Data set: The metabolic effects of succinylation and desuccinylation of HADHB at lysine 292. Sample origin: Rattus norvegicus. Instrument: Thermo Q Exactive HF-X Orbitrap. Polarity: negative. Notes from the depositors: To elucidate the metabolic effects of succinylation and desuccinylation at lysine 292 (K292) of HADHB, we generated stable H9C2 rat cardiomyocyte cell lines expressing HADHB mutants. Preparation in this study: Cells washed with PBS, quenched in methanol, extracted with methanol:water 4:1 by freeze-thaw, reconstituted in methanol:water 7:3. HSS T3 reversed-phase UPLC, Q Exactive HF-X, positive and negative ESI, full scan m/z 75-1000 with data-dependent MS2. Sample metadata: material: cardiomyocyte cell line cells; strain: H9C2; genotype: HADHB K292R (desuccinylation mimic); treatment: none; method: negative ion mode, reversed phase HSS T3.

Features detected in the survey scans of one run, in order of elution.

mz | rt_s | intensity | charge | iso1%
177.0398 | 79 | 5.9e5 | - | -
161.0444 | 80 | 6.2e6 | 1 | 9
246.0163 | 80 | 4.2e6 | 1 | 15
318.0612 | 80 | 1.8e6 | - | -
212.8387 | 80 | 7.2e5 | - | -
156.9160 | 80 | 5.9e5 | - | -
218.0667 | 80 | 5.0e5 | - | -
212.0892 | 81 | 3.7e6 | - | -
643.1140 | 81 | 8.6e5 | - | -
192.0329 | 81 | 7.0e5 | - | -
245.1140 | 81 | 6.1e5 | - | -
197.9693 | 81 | 5.2e5 | - | -
232.9014 | 81 | 5.2e5 | - | -
133.0496 | 82 | 9.4e5 | - | -
173.0080 | 82 | 8.7e5 | - | -
137.1353 | 82 | 8.5e5 | - | -
156.0657 | 82 | 5.1e5 | - | -
224.1077 | 82 | 3.6e6 | - | -
305.0525 | 82 | 2.4e6 | - | -
162.1076 | 82 | 1.0e6 | - | -
352.7817 | 82 | 9.5e5 | - | -
307.0511 | 82 | 9.1e5 | - | -
110.0347 | 82 | 6.2e5 | - | -
294.0933 | 82 | 5.7e5 | - | -
532.7425 | 82 | 5.7e5 | - | -
190.0711 | 82 | 5.2e5 | - | -
219.0765 | 83 | 2.9e6 | 1 | 13
219.1335 | 83 | 2.5e6 | - | -
137.0345 | 83 | 1.4e6 | - | -
450.2333 | 83 | 1.1e6 | - | -
174.0219 | 83 | 9.2e5 | - | -
157.0756 | 83 | 7.0e5 | - | -
174.9768 | 83 | 6.2e5 | - | -
278.8578 | 84 | 6.2e5 | - | -
204.0036 | 84 | 6.2e5 | - | -
277.0345 | 84 | 5.8e5 | - | -
119.0380 | 85 | 6.9e5 | - | -
114.0598 | 85 | 5.0e5 | - | -
92.0242 | 85 | 1.1e6 | - | -
292.8277 | 85 | 1.0e6 | - | -
506.9909 | 85 | 9.5e5 | - | -
654.2698 | 85 | 8.3e5 | - | -
82.0286 | 85 | 7.7e5 | - | -
121.0385 | 85 | 5.8e5 | - | -
129.0185 | 86 | 3.4e6 | - | -
159.0290 | 86 | 1.6e6 | - | -
242.0794 | 86 | 1.0e6 | - | -
269.2481 | 86 | 6.8e5 | - | -
236.9779 | 86 | 5.9e5 | - | -
122.0315 | 86 | 5.2e5 | - | -
512.7566 | 87 | 5.9e5 | - | -
94.9276 | 87 | 5.8e5 | - | -
136.0507 | 87 | 5.5e5 | - | -
234.8686 | 88 | 1.9e6 | - | -
283.0677 | 88 | 8.3e5 | - | -
123.0077 | 88 | 6.9e5 | - | -
158.8458 | 88 | 5.2e5 | - | -
209.0598 | 88 | 8.4e5 | - | -
239.0255 | 88 | 7.4e5 | - | -
266.0056 | 88 | 6.1e5 | - | -
145.0496 | 89 | 3.7e6 | - | -
260.9759 | 89 | 2.4e6 | - | -
236.9308 | 89 | 2.0e6 | - | -
169.0608 | 89 | 1.6e6 | - | -
423.0920 | 89 | 1.6e6 | - | -
97.0286 | 89 | 8.6e5 | - | -
147.0653 | 89 | 6.5e5 | - | -
157.0607 | 89 | 6.0e5 | - | -
252.4900 | 90 | 1.7e6 | - | -
172.9977 | 90 | 1.1e6 | - | -
160.0429 | 90 | 6.9e5 | - | -
364.9594 | 90 | 6.4e5 | - | -
308.9766 | 90 | 5.7e5 | - | -
469.0288 | 90 | 5.4e5 | - | -
203.0483 | 91 | 5.6e6 | 1 | 11
401.1116 | 91 | 2.8e6 | 1 | 21
463.1133 | 91 | 1.8e6 | 1 | 25
485.0925 | 91 | 1.6e6 | - | -
198.9748 | 91 | 1.5e6 | - | -
298.9305 | 91 | 1.3e6 | - | -
280.9784 | 91 | 9.1e5 | - | -
162.8927 | 91 | 6.1e5 | - | -
613.1439 | 91 | 6.0e5 | - | -
125.0706 | 91 | 5.1e5 | - | -
83.0241 | 91 | 6.3e6 | - | -
87.0440 | 91 | 1.4e6 | - | -
236.8658 | 91 | 1.3e6 | - | -
356.1208 | 91 | 7.2e5 | - | -
261.0077 | 91 | 7.0e5 | - | -
522.9527 | 91 | 6.6e5 | - | -
96.9810 | 91 | 5.8e5 | - | -
425.0911 | 91 | 5.6e5 | - | -
364.0673 | 92 | 2.1e6 | - | -
376.1183 | 92 | 1.9e6 | - | -
258.9135 | 92 | 1.4e6 | - | -
316.8716 | 92 | 6.2e5 | - | -
253.0317 | 92 | 6.1e5 | - | -
127.0007 | 92 | 5.4e5 | - | -
245.0920 | 92 | 5.4e5 | - | -
266.0899 | 93 | 2.4e6 | 1 | 19
86.0236 | 93 | 1.1e6 | - | -
113.0344 | 93 | 1.1e6 | - | -
387.0266 | 93 | 1.0e6 | - | -
216.0873 | 93 | 1.0e6 | - | -
97.0396 | 93 | 1.0e6 | - | -
108.0194 | 93 | 8.2e5 | - | -
633.1294 | 93 | 7.5e5 | - | -
340.9147 | 93 | 6.6e5 | - | -
318.8716 | 93 | 5.9e5 | - | -
478.8222 | 93 | 5.4e5 | - | -
118.9683 | 94 | 5.1e6 | - | -
151.0423 | 94 | 3.1e6 | - | -
282.9578 | 94 | 1.3e6 | - | -
197.0425 | 94 | 1.2e6 | - | -
89.9948 | 94 | 1.1e6 | - | -
279.2317 | 94 | 6.6e5 | - | -
200.9446 | 94 | 6.2e5 | - | -
156.0657 | 94 | 6.1e5 | - | -
156.9319 | 94 | 5.7e5 | - | -
208.9302 | 94 | 6.7e5 | - | -
185.1541 | 94 | 6.6e5 | - | -
348.8191 | 94 | 5.8e5 | - | -
424.9756 | 95 | 1.4e6 | - | -
231.0440 | 95 | 1.1e6 | - | -
155.0008 | 95 | 7.8e5 | - | -
216.8804 | 95 | 7.4e5 | - | -
240.9767 | 95 | 7.3e5 | - | -
238.9282 | 95 | 6.2e5 | - | -
307.0786 | 95 | 5.8e5 | - | -
356.8237 | 95 | 5.4e5 | - | -
260.9092 | 95 | 5.4e5 | - | -
112.9408 | 96 | 5.9e5 | - | -
212.8755 | 96 | 5.6e5 | - | -
143.0203 | 96 | 5.2e5 | - | -
305.5695 | 96 | 5.1e5 | - | -
172.1417 | 96 | 5.1e5 | - | -
158.0888 | 97 | 5.8e5 | - | -
141.0910 | 97 | 5.7e5 | - | -
92.0105 | 97 | 5.0e5 | - | -
240.4841 | 98 | 7.9e5 | - | -
98.9631 | 98 | 7.1e5 | - | -
183.0040 | 98 | 5.8e5 | - | -
117.0740 | 98 | 5.5e5 | - | -
197.9694 | 98 | 5.5e5 | - | -
608.0822 | 98 | 5.3e5 | - | -
176.8994 | 99 | 5.1e5 | - | -
145.0861 | 100 | 5.9e5 | - | -
401.0162 | 100 | 5.8e5 | - | -
286.0706 | 100 | 5.7e5 | - | -
108.0444 | 100 | 5.4e5 | - | -
89.0426 | 100 | 5.4e5 | - | -
94.0288 | 100 | 5.0e5 | - | -
88.0108 | 101 | 5.7e5 | - | -
181.0700 | 101 | 5.1e5 | - | -
98.0237 | 102 | 5.6e6 | - | -
131.0340 | 102 | 2.9e6 | - | -
116.0343 | 102 | 2.1e6 | - | -
366.0323 | 102 | 1.6e6 | - | -
248.1136 | 102 | 1.0e6 | - | -
343.9861 | 102 | 9.7e5 | - | -
112.0392 | 102 | 9.6e5 | - | -
85.0032 | 102 | 9.0e5 | - | -
140.0345 | 102 | 6.8e5 | - | -
461.9475 | 102 | 6.7e5 | - | -
133.0497 | 102 | 6.6e5 | - | -
144.0292 | 102 | 6.0e5 | - | -
82.0286 | 102 | 6.0e5 | - | -
284.0902 | 103 | 2.3e6 | - | -
154.9182 | 103 | 1.4e6 | - | -
95.0240 | 103 | 1.2e6 | - | -
177.0398 | 103 | 5.7e5 | - | -
136.0507 | 103 | 5.6e5 | - | -
107.0241 | 103 | 5.1e5 | - | -
351.1094 | 103 | 5.0e5 | - | -
114.0186 | 103 | 2.1e6 | - | -
337.9474 | 103 | 9.2e5 | - | -
199.0184 | 103 | 7.7e5 | - | -
154.0615 | 103 | 5.1e5 | - | -
180.0660 | 104 | 4.2e6 | - | -
281.9849 | 104 | 1.2e6 | - | -
225.0301 | 104 | 8.9e5 | - | -
339.9434 | 104 | 8.7e5 | - | -
289.9444 | 104 | 7.4e5 | - | -
269.2488 | 104 | 6.7e5 | - | -
401.9447 | 104 | 6.3e5 | - | -
119.0490 | 104 | 6.1e5 | - | -
162.0547 | 104 | 5.5e5 | - | -
196.0603 | 105 | 2.0e6 | - | -
471.0897 | 105 | 1.9e6 | - | -
190.0260 | 105 | 1.9e6 | - | -
214.0714 | 105 | 1.5e6 | - | -
431.1684 | 105 | 1.2e6 | - | -
411.0873 | 105 | 9.9e5 | - | -
515.1394 | 105 | 8.0e5 | - | -
100.0029 | 105 | 7.1e5 | - | -
361.4852 | 105 | 6.7e5 | - | -
169.0498 | 105 | 6.2e5 | - | -
262.0476 | 106 | 6.5e6 | 1 | 11
341.9887 | 106 | 3.1e6 | - | -
409.0896 | 106 | 2.1e6 | - | -
279.9888 | 106 | 2.0e6 | - | -
329.1495 | 106 | 2.0e6 | - | -
399.9454 | 106 | 1.1e6 | - | -
276.0853 | 106 | 1.0e6 | - | -
198.0764 | 106 | 9.3e5 | - | -
467.0485 | 106 | 7.9e5 | - | -
238.0034 | 106 | 7.0e5 | - | -
185.0811 | 106 | 6.9e5 | - | -
118.0651 | 106 | 6.2e5 | - | -
457.9058 | 106 | 6.1e5 | - | -
300.0023 | 106 | 5.9e5 | - | -
200.0471 | 106 | 5.3e6 | 1 | 12
304.0326 | 106 | 1.4e6 | - | -
529.0459 | 106 | 8.4e5 | - | -
308.1346 | 106 | 6.8e5 | - | -
286.0877 | 106 | 6.6e5 | - | -
248.8635 | 106 | 6.4e5 | - | -
112.9408 | 106 | 6.0e5 | - | -
433.1355 | 107 | 1.4e6 | - | -
122.0315 | 107 | 6.7e5 | - | -
173.0449 | 107 | 6.3e5 | - | -
576.9136 | 107 | 5.8e5 | - | -
293.0538 | 108 | 4.2e6 | 1 | 11
328.0778 | 108 | 1.9e6 | - | -
363.9699 | 108 | 7.3e5 | - | -
119.0379 | 108 | 7.0e5 | - | -
386.0357 | 108 | 6.9e5 | - | -
491.0942 | 108 | 6.3e5 | - | -
197.0425 | 108 | 6.0e5 | - | -
125.0345 | 109 | 1.9e6 | - | -
279.0565 | 109 | 7.8e5 | - | -
317.0988 | 109 | 7.5e5 | - | -
127.0503 | 109 | 7.1e5 | - | -
410.0812 | 109 | 7.1e5 | - | -
126.0299 | 109 | 5.9e5 | - | -
110.0348 | 109 | 5.3e5 | - | -
130.0807 | 109 | 5.3e5 | - | -
110.9842 | 109 | 5.1e5 | - | -
113.0234 | 109 | 3.2e6 | - | -
579.0243 | 109 | 9.5e5 | - | -
463.9970 | 109 | 6.5e5 | - | -
157.0128 | 109 | 6.4e5 | - | -
277.0599 | 110 | 2.5e6 | - | -
241.0821 | 110 | 1.2e6 | - | -
99.0078 | 111 | 1.7e6 | - | -
147.0112 | 111 | 1.4e6 | - | -
377.0327 | 111 | 8.9e5 | - | -
195.8102 | 111 | 6.4e5 | - | -
252.9046 | 111 | 6.4e5 | - | -
136.0987 | 111 | 5.7e5 | - | -
289.0088 | 112 | 1.7e6 | 2 | 33
199.0579 | 112 | 1.6e6 | - | -
185.0558 | 112 | 9.8e5 | - | -
175.0133 | 112 | 8.9e5 | - | -
450.7600 | 112 | 5.1e5 | - | -
147.0291 | 112 | 6.8e5 | - | -
364.9594 | 112 | 6.4e5 | - | -
327.9343 | 112 | 6.2e5 | - | -
187.0607 | 112 | 5.1e5 | - | -
165.0181 | 113 | 2.3e6 | - | -
96.9756 | 113 | 1.7e6 | - | -
208.9301 | 113 | 7.7e5 | - | -
298.9309 | 113 | 7.7e5 | - | -
197.8075 | 113 | 7.4e5 | - | -
137.0715 | 114 | 6.9e5 | - | -
253.2173 | 115 | 6.1e5 | - | -
265.0933 | 115 | 4.5e6 | 1 | 8
394.0736 | 115 | 2.2e6 | - | -
301.0702 | 115 | 1.5e6 | - | -
148.0424 | 115 | 5.9e5 | - | -
148.9790 | 115 | 5.6e5 | - | -
223.0186 | 116 | 5.4e6 | - | -
260.9760 | 116 | 1.9e6 | - | -
576.9062 | 116 | 6.9e5 | - | -
127.0003 | 116 | 5.9e5 | - | -
96.0081 | 117 | 1.2e6 | - | -
387.0269 | 117 | 1.0e6 | - | -
99.0190 | 117 | 7.0e5 | - | -
107.0241 | 117 | 6.6e5 | - | -
305.0223 | 118 | 2.8e6 | - | -
547.9576 | 118 | 2.4e6 | - | -
172.1418 | 118 | 7.4e5 | - | -
96.9805 | 118 | 5.9e5 | - | -
261.0547 | 118 | 5.6e5 | - | -
495.6006 | 119 | 1.2e6 | 2 | 75
144.1022 | 120 | 1.7e6 | - | -
352.0640 | 120 | 1.7e6 | - | -
339.0643 | 120 | 1.5e6 | - | -
309.4578 | 120 | 7.2e5 | - | -
96.9864 | 120 | 6.4e5 | - | -
216.0873 | 120 | 5.6e5 | - | -
342.5664 | 120 | 2.0e6 | 2 | 37
405.1648 | 120 | 1.2e6 | - | -
515.9814 | 120 | 1.2e6 | - | -
708.1267 | 120 | 8.9e5 | - | -
279.0615 | 120 | 8.1e5 | - | -
355.0823 | 120 | 7.7e5 | - | -
165.0308 | 120 | 5.4e5 | - | -
155.0340 | 120 | 5.0e5 | - | -
334.0204 | 121 | 2.7e6 | - | -
218.0773 | 121 | 2.4e6 | - | -
258.9134 | 121 | 1.3e6 | - | -
187.0607 | 121 | 8.4e5 | - | -
269.2490 | 121 | 7.5e5 | - | -
276.0434 | 121 | 6.2e5 | - | -
101.0193 | 121 | 5.9e5 | - | -
223.0304 | 121 | 5.5e5 | - | -
686.1380 | 122 | 5.6e6 | 1 | 25
495.1023 | 122 | 2.9e6 | 1 | 30
579.1517 | 122 | 1.6e6 | - | -
282.9571 | 122 | 1.5e6 | - | -
240.0844 | 122 | 1.4e6 | - | -
453.9794 | 122 | 1.3e6 | - | -
391.9784 | 122 | 9.4e5 | - | -
388.5022 | 122 | 8.5e5 | - | -
455.9753 | 122 | 8.2e5 | - | -
647.9294 | 122 | 7.5e5 | - | -
292.0361 | 122 | 7.0e5 | - | -
437.2141 | 123 | 6.6e6 | 1 | 24
459.1952 | 123 | 5.3e6 | 1 | 22
396.0208 | 123 | 3.7e6 | - | -
382.1093 | 123 | 2.0e6 | - | -
517.1535 | 123 | 2.0e6 | - | -
336.0179 | 123 | 2.0e6 | - | -
436.0378 | 123 | 1.4e6 | - | -
565.0504 | 123 | 9.9e5 | - | -
318.0283 | 123 | 8.8e5 | - | -
464.1124 | 123 | 7.6e5 | - | -
127.0139 | 123 | 7.5e5 | - | -
393.9768 | 123 | 7.4e5 | - | -
201.0763 | 123 | 6.8e5 | - | -
354.0343 | 123 | 6.5e5 | - | -
458.0199 | 123 | 2.6e6 | - | -
398.0162 | 123 | 1.3e6 | - | -
322.0882 | 123 | 1.1e6 | - | -
152.0341 | 123 | 9.2e5 | - | -
374.0400 | 123 | 8.2e5 | - | -
234.0535 | 123 | 8.1e5 | - | -
420.0640 | 123 | 7.9e5 | - | -
303.0815 | 123 | 7.5e5 | - | -
330.1162 | 123 | 7.4e5 | - | -
327.9346 | 123 | 6.0e5 | - | -
112.9982 | 123 | 5.3e5 | - | -
358.0646 | 124 | 1.4e6 | - | -
134.8642 | 124 | 6.9e5 | - | -
640.9049 | 124 | 6.5e5 | - | -
139.0391 | 124 | 6.1e5 | - | -
199.8042 | 124 | 5.1e5 | - | -
136.0505 | 125 | 5.2e5 | - | -
618.9217 | 126 | 8.8e5 | - | -
284.4536 | 126 | 8.5e5 | - | -
558.9007 | 126 | 1.8e6 | 1 | 23
282.4558 | 126 | 5.8e5 | - | -
308.9573 | 127 | 3.0e6 | - | -
143.0341 | 127 | 2.0e6 | - | -
328.8036 | 127 | 7.1e5 | - | -
256.9343 | 127 | 6.0e5 | - | -
576.9094 | 128 | 1.1e6 | - | -
215.9816 | 129 | 1.6e6 | - | -
567.9168 | 130 | 1.9e6 | - | -
143.0203 | 130 | 6.7e5 | - | -
124.0505 | 130 | 5.0e5 | - | -
283.4540 | 131 | 5.4e6 | 2 | 19
197.0485 | 131 | 2.8e6 | - | -
390.1351 | 131 | 1.7e6 | 1 | 20
155.0454 | 131 | 1.3e6 | - | -
180.0153 | 131 | 1.2e6 | - | -
132.0477 | 131 | 1.1e6 | - | -
470.1403 | 131 | 9.7e5 | - | -
528.9741 | 131 | 7.0e5 | - | -
217.0279 | 131 | 6.2e5 | - | -
625.9483 | 131 | 6.0e5 | - | -
117.0739 | 131 | 5.0e5 | - | -
176.0376 | 132 | 2.0e6 | - | -
225.9944 | 132 | 1.2e6 | - | -
172.1416 | 132 | 7.0e5 | - | -
410.0740 | 132 | 6.9e5 | - | -
428.0251 | 132 | 6.1e5 | - | -
549.9528 | 133 | 1.5e6 | - | -
372.1190 | 133 | 1.3e6 | - | -
348.0749 | 133 | 1.0e6 | - | -
227.1400 | 133 | 8.8e5 | - | -
80.9643 | 133 | 8.3e5 | - | -
449.2052 | 133 | 7.9e5 | - | -
145.0860 | 133 | 6.7e5 | - | -
527.9701 | 134 | 4.3e6 | - | -
324.0287 | 134 | 1.8e6 | - | -
326.0274 | 134 | 1.5e6 | - | -
75.0078 | 134 | 1.2e6 | - | -
500.2274 | 134 | 1.2e6 | - | -
289.1105 | 134 | 8.7e5 | - | -
559.1774 | 134 | 8.5e5 | - | -
448.0318 | 134 | 8.3e5 | - | -
383.5072 | 134 | 8.0e5 | - | -
445.9869 | 134 | 7.1e5 | - | -
155.0339 | 134 | 5.5e5 | - | -
82.0287 | 134 | 5.4e5 | - | -
306.0927 | 135 | 6.5e6 | 1 | 12
439.2149 | 135 | 6.5e6 | 1 | 24
417.2344 | 135 | 4.8e6 | 1 | 25
